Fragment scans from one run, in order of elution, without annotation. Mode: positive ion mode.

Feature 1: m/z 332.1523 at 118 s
[77.043, 4]  [98.980, 5]  [105.033, 54]  [105.052, 7]  [106.039, 6]  [112.923, 5]  [149.060, 100]  [150.062, 16]  [161.020, 5]  [165.058, 5]  [187.009, 4]  [210.933, 4]  [222.904, 5]  [223.088, 3]  [228.927, 4]  [229.075, 5]  [242.910, 3]  [248.048, 5]  [280.927, 4]  [287.853, 5]  [312.195, 4]  [313.205, 6]  [329.196, 5]

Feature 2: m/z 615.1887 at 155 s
[161.074, 3]  [226.025, 3]  [301.075, 21]  [302.076, 4]  [337.104, 100]  [338.109, 25]  [339.115, 3]

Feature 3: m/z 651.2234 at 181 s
[114.070, 4]  [115.951, 4]  [201.961, 5]  [229.998, 4]  [250.041, 5]  [250.070, 5]  [251.081, 7]  [284.995, 5]  [318.994, 6]  [320.969, 5]  [323.923, 6]  [337.105, 100]  [338.104, 31]  [386.810, 5]  [403.019, 5]  [412.111, 5]  [448.174, 4]  [449.375, 5]  [453.872, 5]  [461.254, 5]  [470.878, 4]  [472.413, 4]  [486.997, 5]  [490.290, 6]  [493.006, 5]  [500.001, 5]  [500.109, 5]  [512.871, 6]  [519.491, 6]  [542.998, 5]  [555.645, 7]  [559.161, 5]  [582.006, 6]  [602.029, 6]  [622.024, 10]  [623.032, 7]

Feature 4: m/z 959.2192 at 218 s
[183.148, 25]  [185.158, 3]  [189.122, 6]  [197.129, 3]  [211.143, 18]  [286.176, 100]  [287.178, 19]  [288.179, 3]  [302.163, 4]  [373.242, 3]  [385.246, 4]  [449.929, 2]  [622.024, 3]  [762.842, 2]  [787.857, 5]  [788.858, 2]  [825.878, 4]  [826.128, 5]  [826.366, 3]  [830.144, 2]  [830.388, 4]  [835.372, 2]  [858.404, 7]  [858.901, 5]  [859.150, 4]  [887.921, 2]  [888.174, 3]

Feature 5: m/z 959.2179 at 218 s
[86.097, 3]  [159.112, 2]  [183.148, 19]  [184.149, 6]  [189.123, 6]  [190.134, 3]  [211.143, 40]  [212.139, 3]  [270.144, 4]  [271.158, 3]  [286.175, 100]  [287.182, 18]  [346.122, 3]  [385.241, 6]  [387.188, 3]  [401.245, 3]  [628.769, 3]  [672.813, 4]  [687.300, 3]  [798.636, 3]  [830.385, 4]  [858.900, 10]  [859.151, 5]  [859.405, 3]  [887.924, 3]  [888.453, 3]

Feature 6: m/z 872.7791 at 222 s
[86.097, 12]  [101.071, 4]  [113.069, 8]  [129.101, 4]  [130.104, 5]  [157.133, 30]  [183.149, 19]  [184.151, 4]  [185.129, 5]  [189.119, 11]  [211.143, 25]  [244.091, 15]  [255.153, 4]  [286.177, 100]  [287.177, 14]  [295.177, 4]  [313.191, 5]  [337.105, 4]  [385.241, 4]  [428.213, 8]  [522.799, 4]  [622.024, 4]  [643.831, 4]  [665.343, 6]  [714.385, 4]  [733.602, 4]  [739.072, 4]  [753.760, 4]  [757.405, 5]  [784.878, 4]  [787.215, 4]  [787.408, 4]  [825.072, 5]  [843.426, 5]  [867.659, 4]

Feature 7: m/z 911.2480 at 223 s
[86.098, 13]  [86.117, 7]  [116.069, 7]  [120.081, 15]  [129.097, 6]  [183.148, 33]  [184.152, 9]  [211.140, 24]  [219.111, 8]  [233.165, 44]  [234.163, 9]  [240.136, 12]  [241.077, 6]  [258.145, 12]  [261.158, 10]  [286.176, 100]  [287.181, 12]  [303.175, 7]  [310.209, 8]  [323.000, 7]  [330.134, 10]  [332.193, 9]  [424.992, 7]  [477.199, 6]  [622.023, 7]  [632.449, 6]  [711.884, 6]  [724.536, 6]  [732.494, 6]  [750.862, 11]  [812.058, 9]  [840.747, 6]  [883.744, 6]  [889.410, 7]  [889.495, 6]  [901.901, 6]

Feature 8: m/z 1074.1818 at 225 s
[86.095, 3]  [133.064, 6]  [183.148, 18]  [184.166, 4]  [189.123, 4]  [211.144, 29]  [244.089, 8]  [286.177, 100]  [287.174, 7]  [311.212, 4]  [365.140, 4]  [445.070, 4]  [494.227, 4]  [531.214, 4]  [610.259, 4]  [646.378, 3]  [750.993, 5]  [767.476, 4]  [768.654, 4]  [768.807, 4]  [774.674, 4]  [775.003, 4]  [813.039, 5]  [813.358, 7]  [833.027, 3]  [841.083, 4]  [846.041, 4]  [888.115, 4]  [888.387, 5]  [903.099, 4]  [940.459, 6]  [946.789, 5]  [961.774, 4]  [978.775, 6]  [979.122, 4]  [979.464, 6]

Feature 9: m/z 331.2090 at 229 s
[105.033, 72]  [119.084, 6]  [135.079, 5]  [139.025, 6]  [144.022, 7]  [149.059, 100]  [181.133, 5]  [183.114, 5]  [209.065, 16]  [212.961, 8]  [231.097, 5]  [239.108, 9]  [244.884, 5]  [245.066, 5]  [247.088, 11]  [256.963, 5]  [258.871, 5]  [288.112, 5]  [295.193, 10]  [311.189, 6]  [313.044, 6]  [313.143, 5]  [329.199, 11]  [331.209, 38]

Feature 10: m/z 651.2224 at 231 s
[108.044, 4]  [226.963, 4]  [311.078, 11]  [312.082, 4]  [333.064, 69]  [334.064, 45]  [335.061, 26]  [336.065, 6]  [337.104, 100]  [338.109, 53]  [339.109, 17]  [341.273, 4]  [349.021, 7]  [351.237, 5]  [354.005, 5]  [362.101, 6]  [385.037, 5]  [386.055, 4]  [389.226, 4]  [460.984, 6]  [473.964, 4]  [474.011, 4]  [474.960, 5]  [480.153, 6]  [487.589, 5]  [547.945, 6]  [555.954, 6]  [559.310, 4]  [578.411, 4]  [608.000, 4]  [622.056, 5]

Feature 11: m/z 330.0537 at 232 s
[77.040, 7]  [105.035, 49]  [110.974, 15]  [131.986, 7]  [149.060, 100]  [150.064, 13]  [153.073, 7]  [156.007, 10]  [165.093, 8]  [170.966, 6]  [182.946, 6]  [189.039, 9]  [193.024, 6]  [198.074, 9]  [200.952, 8]  [209.068, 12]  [211.866, 6]  [251.127, 9]  [254.076, 6]  [257.999, 6]  [275.153, 12]  [288.061, 6]  [305.050, 6]  [318.956, 7]  [327.179, 8]

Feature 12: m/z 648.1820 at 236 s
[149.057, 3]  [185.029, 4]  [204.967, 4]  [207.051, 4]  [236.898, 4]  [239.063, 4]  [255.021, 5]  [277.961, 4]  [294.967, 3]  [303.047, 3]  [305.998, 4]  [330.958, 3]  [333.061, 92]  [334.071, 12]  [335.053, 6]  [337.105, 100]  [338.106, 8]  [341.253, 3]  [355.213, 4]  [372.986, 3]  [376.960, 4]  [423.914, 4]  [437.502, 4]  [455.051, 4]  [466.935, 4]  [470.910, 4]  [472.933, 5]  [492.885, 4]  [502.901, 4]  [511.966, 3]  [538.993, 3]  [544.536, 3]  [545.952, 4]  [548.980, 4]  [622.030, 7]  [623.305, 3]

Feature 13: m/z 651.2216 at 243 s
[116.993, 5]  [126.092, 5]  [245.956, 5]  [263.054, 7]  [276.925, 5]  [279.048, 5]  [306.947, 5]  [337.105, 100]  [337.216, 6]  [338.109, 25]  [346.369, 6]  [346.875, 5]  [368.903, 5]  [370.850, 5]  [382.933, 5]  [433.840, 4]  [435.770, 6]  [443.971, 5]  [457.063, 5]  [458.811, 5]  [458.979, 5]  [473.773, 4]  [494.256, 5]  [495.870, 5]  [496.797, 4]  [499.148, 5]  [510.999, 4]  [526.178, 4]  [556.567, 5]  [557.147, 5]  [581.261, 5]  [602.036, 7]  [607.487, 6]  [619.304, 4]  [622.037, 18]  [623.081, 5]

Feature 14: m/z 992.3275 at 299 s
[110.070, 9]  [115.087, 14]  [136.075, 12]  [169.096, 11]  [169.132, 11]  [183.149, 48]  [197.127, 11]  [198.123, 16]  [211.144, 46]  [212.143, 9]  [217.134, 14]  [226.117, 100]  [226.154, 10]  [227.123, 18]  [233.127, 13]  [245.130, 12]  [268.166, 11]  [309.154, 15]  [323.170, 15]  [327.163, 16]  [339.202, 13]  [340.184, 10]  [354.180, 23]  [436.254, 14]  [453.251, 10]  [473.239, 9]  [493.277, 10]  [507.225, 12]  [511.286, 13]  [566.328, 8]  [598.298, 10]  [624.369, 15]  [663.423, 11]  [697.365, 11]  [776.459, 8]  [946.525, 8]

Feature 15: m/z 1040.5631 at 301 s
[110.072, 15]  [115.085, 20]  [120.078, 12]  [136.075, 17]  [169.133, 13]  [183.149, 55]  [197.129, 12]  [198.124, 26]  [211.143, 47]  [212.147, 13]  [217.134, 12]  [226.118, 100]  [227.121, 13]  [233.128, 12]  [245.130, 22]  [268.165, 12]  [309.153, 16]  [323.172, 35]  [324.225, 16]  [327.166, 17]  [339.205, 14]  [354.178, 28]  [388.168, 16]  [410.239, 13]  [436.252, 31]  [440.249, 13]  [453.242, 15]  [470.248, 13]  [507.223, 17]  [511.283, 25]  [512.289, 11]  [578.303, 12]  [598.298, 26]  [624.369, 27]  [862.470, 17]  [946.531, 13]

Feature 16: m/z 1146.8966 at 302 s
[129.102, 27]  [136.078, 23]  [169.094, 16]  [183.148, 52]  [198.124, 31]  [205.119, 12]  [211.144, 66]  [226.118, 100]  [227.116, 15]  [239.112, 15]  [245.133, 20]  [260.110, 15]  [268.172, 22]  [323.171, 51]  [339.201, 15]  [388.164, 14]  [410.237, 21]  [436.259, 18]  [438.266, 12]  [440.253, 13]  [452.210, 14]  [453.244, 21]  [474.243, 13]  [480.311, 18]  [493.279, 12]  [511.283, 21]  [533.304, 14]  [566.328, 23]  [579.323, 12]  [598.296, 19]  [624.370, 30]  [625.376, 12]  [663.406, 14]  [1059.621, 16]  [1143.610, 14]  [1144.653, 18]

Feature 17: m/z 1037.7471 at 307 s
[101.070, 22]  [110.072, 16]  [115.086, 17]  [136.077, 28]  [169.136, 12]  [183.149, 62]  [197.130, 23]  [198.122, 31]  [209.093, 14]  [211.143, 55]  [212.143, 12]  [217.136, 18]  [226.118, 100]  [226.151, 12]  [227.121, 11]  [240.135, 14]  [245.132, 25]  [257.126, 19]  [268.166, 13]  [286.171, 14]  [318.149, 12]  [323.167, 12]  [339.199, 16]  [340.166, 14]  [367.239, 11]  [410.245, 16]  [436.254, 28]  [448.234, 14]  [453.244, 23]  [473.244, 13]  [511.288, 18]  [578.300, 15]  [598.306, 12]  [624.368, 18]  [677.390, 13]  [889.515, 13]

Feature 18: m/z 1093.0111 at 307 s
[115.085, 16]  [120.083, 24]  [169.096, 18]  [169.132, 18]  [181.098, 27]  [183.118, 18]  [183.149, 32]  [197.125, 16]  [198.123, 38]  [211.141, 72]  [217.135, 18]  [226.118, 100]  [227.126, 16]  [280.167, 20]  [282.179, 26]  [323.174, 65]  [324.232, 18]  [339.203, 22]  [340.169, 25]  [354.177, 24]  [379.193, 16]  [396.228, 21]  [408.256, 22]  [436.249, 35]  [437.218, 23]  [437.255, 25]  [453.249, 45]  [507.229, 19]  [511.283, 26]  [572.315, 21]  [578.293, 18]  [624.368, 39]  [663.425, 19]  [682.881, 16]  [683.383, 25]  [1059.616, 20]

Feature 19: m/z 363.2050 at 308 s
[183.068, 11]  [201.079, 10]  [219.089, 20]  [237.100, 100]  [238.106, 7]  [239.104, 4]  [255.111, 9]

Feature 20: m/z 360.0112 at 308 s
[98.006, 3]  [105.030, 3]  [134.997, 3]  [154.967, 3]  [163.074, 7]  [164.078, 2]  [165.005, 5]  [183.068, 5]  [189.949, 3]  [191.029, 2]  [193.945, 3]  [201.079, 10]  [201.125, 4]  [202.040, 2]  [202.079, 3]  [215.062, 2]  [219.089, 24]  [229.924, 7]  [231.088, 3]  [233.080, 5]  [234.981, 3]  [237.101, 100]  [238.101, 4]  [239.113, 3]  [246.816, 3]  [255.116, 8]  [260.158, 4]  [262.816, 2]  [267.898, 3]  [288.966, 2]  [293.215, 2]  [293.968, 2]  [304.192, 4]  [313.199, 3]  [327.960, 3]  [357.235, 3]

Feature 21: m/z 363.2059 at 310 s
[164.076, 3]  [183.067, 3]  [184.072, 2]  [201.080, 14]  [219.092, 18]  [220.091, 3]  [237.100, 100]  [238.105, 12]  [239.104, 3]  [255.113, 11]

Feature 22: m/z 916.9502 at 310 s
[110.072, 21]  [136.074, 13]  [183.148, 51]  [198.124, 34]  [211.142, 33]  [217.134, 19]  [226.119, 100]  [226.154, 12]  [227.122, 16]  [228.136, 13]  [233.131, 13]  [243.145, 12]  [282.181, 18]  [309.162, 13]  [323.174, 24]  [325.187, 22]  [327.170, 17]  [339.200, 25]  [354.179, 19]  [356.200, 14]  [422.242, 14]  [426.234, 15]  [436.255, 24]  [444.238, 12]  [453.243, 12]  [507.222, 22]  [511.287, 20]  [527.312, 12]  [572.333, 17]  [583.846, 23]  [624.373, 26]  [640.378, 21]  [640.878, 19]  [697.372, 19]  [753.445, 14]  [845.419, 12]

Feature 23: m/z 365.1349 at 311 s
[110.975, 3]  [130.998, 2]  [139.077, 2]  [143.085, 3]  [149.024, 3]  [158.008, 3]  [165.040, 2]  [183.069, 9]  [189.016, 3]  [201.082, 15]  [205.979, 2]  [211.101, 3]  [219.092, 17]  [220.093, 2]  [229.002, 2]  [229.047, 3]  [237.100, 100]  [237.147, 2]  [238.106, 13]  [239.051, 4]  [239.093, 2]  [240.242, 3]  [244.047, 3]  [253.012, 3]  [255.114, 18]  [256.112, 3]  [259.201, 3]  [260.119, 3]  [265.135, 2]  [274.168, 2]  [286.957, 3]  [290.084, 4]  [293.117, 3]  [303.002, 3]  [304.173, 2]  [359.082, 3]

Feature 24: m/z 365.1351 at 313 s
[148.906, 4]  [167.025, 4]  [171.015, 4]  [179.001, 4]  [183.071, 7]  [186.999, 3]  [188.955, 3]  [201.078, 6]  [211.004, 3]  [213.049, 3]  [215.061, 3]  [219.094, 17]  [220.088, 6]  [224.031, 3]  [233.928, 3]  [236.854, 4]  [237.101, 100]  [238.104, 10]  [241.089, 3]  [248.090, 3]  [255.054, 3]  [255.109, 5]  [260.119, 3]  [271.128, 2]  [282.875, 2]  [298.871, 3]  [325.978, 4]  [328.956, 3]  [340.221, 3]  [357.239, 4]

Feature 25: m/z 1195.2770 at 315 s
[146.091, 18]  [183.147, 63]  [184.149, 19]  [198.124, 48]  [211.143, 47]  [226.121, 100]  [257.122, 17]  [268.127, 46]  [286.139, 57]  [323.170, 39]  [327.164, 23]  [339.205, 19]  [354.177, 33]  [356.197, 25]  [371.227, 25]  [381.210, 56]  [399.218, 43]  [436.253, 60]  [437.260, 20]  [452.294, 18]  [471.241, 21]  [487.269, 17]  [511.289, 41]  [533.312, 20]  [598.307, 30]  [624.371, 23]  [663.430, 18]  [697.371, 43]  [698.377, 19]  [862.475, 27]  [970.045, 21]  [1059.618, 40]  [1060.246, 22]  [1060.607, 27]  [1143.677, 29]  [1144.654, 26]

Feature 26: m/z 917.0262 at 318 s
[110.072, 21]  [129.103, 29]  [183.149, 28]  [187.145, 12]  [198.124, 19]  [211.143, 36]  [226.118, 100]  [227.130, 12]  [266.125, 13]  [294.183, 13]  [304.169, 12]  [306.189, 12]  [313.193, 15]  [323.174, 36]  [354.177, 14]  [379.172, 13]  [397.227, 13]  [419.229, 12]  [444.248, 16]  [453.266, 14]  [464.220, 12]  [470.242, 18]  [473.240, 11]  [508.225, 14]  [584.330, 12]  [587.365, 12]  [598.303, 20]  [624.362, 12]  [625.351, 12]  [626.865, 13]  [663.419, 12]  [744.412, 14]  [760.463, 12]  [812.448, 11]  [873.546, 12]  [882.527, 12]

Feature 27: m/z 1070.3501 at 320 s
[110.072, 18]  [129.099, 12]  [169.133, 15]  [183.149, 34]  [198.126, 15]  [200.140, 11]  [205.118, 19]  [211.142, 56]  [212.136, 16]  [226.117, 100]  [227.116, 18]  [228.133, 13]  [268.163, 10]  [323.169, 24]  [327.174, 16]  [338.170, 11]  [339.198, 15]  [353.196, 11]  [388.163, 14]  [425.256, 10]  [436.257, 22]  [452.283, 13]  [453.241, 14]  [470.242, 17]  [511.286, 19]  [523.315, 10]  [598.314, 11]  [615.366, 12]  [624.365, 16]  [625.357, 10]  [640.370, 12]  [678.420, 11]  [697.365, 15]  [905.484, 10]  [955.531, 12]  [1059.614, 16]

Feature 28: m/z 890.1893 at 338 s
[115.085, 6]  [165.105, 6]  [208.115, 5]  [217.134, 6]  [226.118, 12]  [226.144, 6]  [254.172, 6]  [257.062, 7]  [269.172, 90]  [270.181, 13]  [277.047, 7]  [294.876, 6]  [303.146, 6]  [351.003, 6]  [436.253, 5]  [485.044, 6]  [515.040, 6]  [525.584, 6]  [538.724, 6]  [566.563, 6]  [588.296, 6]  [590.502, 6]  [605.240, 12]  [605.702, 7]  [625.254, 6]  [625.559, 6]  [638.036, 6]  [644.010, 100]  [645.013, 16]  [656.192, 6]  [696.428, 6]  [700.973, 6]  [714.664, 6]  [720.120, 6]  [735.886, 6]  [749.673, 7]

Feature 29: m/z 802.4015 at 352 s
[106.068, 5]  [109.103, 5]  [122.056, 5]  [142.026, 5]  [152.069, 8]  [220.036, 47]  [277.905, 5]  [286.071, 5]  [320.023, 5]  [326.000, 5]  [337.096, 5]  [337.209, 5]  [337.275, 100]  [338.277, 43]  [411.028, 5]  [411.083, 5]  [424.111, 7]  [427.062, 6]  [437.190, 6]  [445.047, 5]  [466.138, 5]  [490.103, 5]  [517.321, 5]  [538.312, 6]  [547.391, 7]  [556.304, 18]  [595.549, 5]  [622.040, 6]  [701.090, 4]  [711.070, 5]  [715.358, 5]  [717.009, 9]  [745.118, 5]  [767.026, 4]  [778.736, 5]  [782.920, 6]

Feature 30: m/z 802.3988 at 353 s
[136.116, 3]  [150.133, 4]  [151.014, 3]  [178.904, 3]  [193.192, 4]  [199.028, 4]  [217.132, 3]  [220.038, 36]  [220.077, 3]  [237.143, 3]  [242.899, 3]  [250.048, 15]  [263.238, 6]  [305.159, 4]  [306.984, 3]  [337.273, 100]  [338.276, 12]  [339.278, 8]  [354.202, 3]  [444.240, 3]  [451.431, 4]  [453.162, 8]  [473.035, 4]  [518.996, 4]  [525.404, 3]  [556.310, 6]  [557.299, 6]  [565.042, 4]  [602.407, 4]  [604.376, 3]  [652.337, 4]  [662.467, 4]  [677.056, 3]  [717.775, 4]  [753.972, 4]  [760.487, 4]

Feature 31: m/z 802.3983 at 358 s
[106.063, 4]  [122.066, 5]  [140.067, 5]  [152.069, 26]  [155.118, 3]  [170.080, 10]  [188.090, 6]  [206.100, 3]  [220.037, 12]  [276.064, 4]  [286.071, 3]  [294.074, 10]  [319.264, 4]  [337.273, 100]  [338.279, 25]  [350.140, 3]  [368.151, 3]  [479.299, 3]  [538.295, 29]  [539.296, 4]  [540.303, 7]  [556.304, 97]  [557.306, 32]  [558.314, 5]  [568.307, 5]  [569.308, 4]  [586.315, 15]  [587.316, 6]  [604.329, 5]  [605.330, 4]  [622.050, 4]  [622.335, 3]  [766.377, 6]  [767.369, 4]  [784.385, 4]  [802.400, 7]

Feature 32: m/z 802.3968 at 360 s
[122.058, 8]  [134.056, 5]  [140.072, 8]  [151.983, 4]  [152.069, 12]  [170.080, 9]  [188.093, 14]  [206.125, 5]  [216.061, 4]  [220.035, 12]  [226.114, 5]  [276.064, 4]  [294.074, 12]  [337.275, 95]  [338.279, 26]  [339.288, 4]  [350.149, 8]  [366.032, 5]  [368.154, 6]  [458.373, 4]  [475.970, 4]  [538.289, 20]  [539.299, 8]  [556.301, 100]  [557.305, 31]  [558.314, 7]  [568.306, 4]  [586.313, 28]  [587.315, 5]  [604.313, 13]  [606.325, 5]  [622.021, 6]  [622.334, 4]  [640.335, 6]  [663.397, 4]  [766.365, 6]

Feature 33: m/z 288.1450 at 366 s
[97.993, 3]  [102.988, 3]  [103.076, 3]  [108.957, 3]  [109.072, 4]  [120.960, 4]  [139.080, 4]  [151.024, 4]  [154.967, 5]  [158.011, 3]  [169.060, 3]  [173.041, 3]  [179.052, 5]  [189.018, 3]  [189.039, 3]  [195.068, 4]  [211.066, 4]  [211.096, 20]  [212.059, 3]  [215.066, 6]  [228.046, 3]  [229.108, 33]  [233.077, 5]  [246.905, 3]  [247.090, 4]  [247.122, 89]  [248.128, 11]  [250.131, 4]  [255.125, 3]  [263.092, 3]  [265.132, 100]  [265.192, 4]  [266.135, 20]  [283.145, 15]

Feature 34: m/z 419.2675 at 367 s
[211.100, 12]  [229.111, 15]  [230.116, 2]  [247.121, 51]  [248.125, 5]  [265.132, 100]  [266.136, 10]  [283.143, 12]  [401.257, 2]  [419.272, 3]

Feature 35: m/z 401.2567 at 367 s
[211.101, 11]  [229.111, 19]  [247.120, 62]  [248.123, 11]  [249.154, 8]  [265.131, 100]  [266.135, 6]  [283.141, 13]  [284.148, 3]

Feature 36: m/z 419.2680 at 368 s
[211.101, 12]  [229.111, 17]  [230.120, 3]  [247.121, 61]  [248.127, 5]  [265.132, 100]  [266.136, 15]  [267.136, 3]  [283.142, 12]  [284.143, 3]  [288.149, 2]  [419.267, 4]

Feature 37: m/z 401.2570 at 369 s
[91.951, 3]  [116.986, 2]  [131.002, 4]  [133.060, 2]  [140.999, 2]  [163.025, 2]  [163.076, 3]  [171.116, 3]  [211.099, 13]  [212.142, 3]  [224.069, 3]  [229.069, 4]  [229.109, 11]  [231.092, 4]  [231.138, 3]  [234.982, 3]  [247.080, 3]  [247.121, 75]  [248.118, 5]  [248.292, 3]  [248.940, 3]  [249.156, 6]  [262.011, 2]  [265.084, 4]  [265.130, 100]  [266.137, 10]  [283.144, 8]  [284.142, 4]  [287.945, 3]  [300.087, 3]  [312.991, 3]  [322.991, 2]  [325.173, 4]  [371.101, 3]  [393.975, 3]  [399.322, 2]

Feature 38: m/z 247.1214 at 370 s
[105.070, 17]  [109.061, 14]  [133.014, 12]  [133.061, 15]  [138.994, 13]  [160.994, 12]  [170.988, 12]  [172.034, 12]  [174.107, 17]  [178.006, 14]  [185.054, 12]  [205.071, 25]  [205.141, 12]  [211.104, 24]  [213.134, 13]  [229.114, 42]  [230.056, 17]  [247.119, 100]

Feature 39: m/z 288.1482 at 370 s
[79.058, 6]  [84.965, 6]  [85.944, 7]  [125.025, 6]  [129.072, 4]  [133.963, 5]  [149.008, 5]  [154.015, 5]  [163.027, 4]  [179.054, 4]  [190.960, 6]  [197.045, 6]  [197.093, 5]  [205.044, 6]  [207.186, 4]  [211.099, 28]  [217.068, 5]  [223.043, 4]  [229.065, 4]  [229.110, 25]  [230.117, 9]  [233.073, 4]  [236.033, 4]  [247.122, 71]  [248.124, 24]  [249.130, 8]  [251.878, 5]  [264.726, 5]  [265.130, 100]  [265.172, 4]  [266.026, 6]  [266.138, 6]  [267.141, 6]  [270.131, 5]  [283.146, 9]

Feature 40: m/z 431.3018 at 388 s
[101.000, 3]  [109.102, 9]  [112.027, 27]  [112.990, 4]  [119.003, 4]  [131.001, 35]  [149.013, 36]  [153.008, 3]  [167.023, 75]  [183.171, 5]  [185.036, 10]  [203.112, 31]  [212.116, 15]  [223.048, 100]  [224.051, 6]  [225.050, 4]  [227.040, 3]  [239.131, 19]  [241.054, 5]  [257.144, 28]  [257.211, 20]  [258.221, 3]  [275.152, 82]  [276.159, 14]  [293.164, 27]  [294.196, 35]  [294.701, 4]  [295.164, 5]  [297.155, 4]  [313.169, 6]  [331.177, 57]  [332.185, 8]  [349.189, 62]  [350.194, 12]  [351.193, 3]  [367.214, 4]

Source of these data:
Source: Homo sapiens
Acquired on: maXis
Material: breast milk
Clinical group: healthy
Extract: methanol-water (4:1)
Method: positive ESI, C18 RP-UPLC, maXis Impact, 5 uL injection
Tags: breast milk, GNPS, SEED CMI
Accession: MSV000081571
